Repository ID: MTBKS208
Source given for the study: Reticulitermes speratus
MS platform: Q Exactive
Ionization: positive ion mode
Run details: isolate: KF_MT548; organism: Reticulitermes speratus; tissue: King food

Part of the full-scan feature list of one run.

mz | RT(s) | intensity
254.2116 | 3087 | 4.9e4
306.1901 | 3087 | 2.8e4
291.2321 | 3087 | 2.4e4
304.2029 | 3089 | 5.8e4
248.1857 | 3089 | 2.8e4
290.2309 | 3089 | 2.1e4
389.1119 | 3089 | 2.1e4
304.2868 | 3092 | 2.9e4
313.2735 | 3092 | 2.1e4
304.2924 | 3093 | 3.7e4
276.8712 | 3097 | 2.3e4
304.2984 | 3098 | 6.8e4
304.2248 | 3098 | 6.1e4
305.2687 | 3098 | 3.8e4
293.1750 | 3098 | 2.1e4
571.9055 | 3101 | 9.3e4
569.9064 | 3101 | 8.2e4
470.8455 | 3101 | 5.7e4
527.8591 | 3101 | 3.5e4
295.9566 | 3101 | 2.5e4
422.1031 | 3101 | 2.1e4
285.1699 | 3101 | 2.1e4
513.8427 | 3103 | 7.0e4
253.2161 | 3105 | 2.3e4
336.1056 | 3105 | 2.2e4
276.1211 | 3109 | 2.6e4
575.9043 | 3109 | 2.2e4
363.1727 | 3111 | 2.5e4
372.1021 | 3111 | 2.2e4
478.1783 | 3111 | 2.2e4
330.2639 | 3111 | 2.2e4
389.1118 | 3111 | 2.2e4
287.2083 | 3112 | 4.0e4
614.4840 | 3112 | 4.0e4
702.5363 | 3112 | 3.2e4
287.0891 | 3112 | 2.3e4
438.0771 | 3112 | 2.1e4
289.2369 | 3112 | 2.1e4
239.1641 | 3114 | 4.1e4
334.2220 | 3116 | 2.8e4
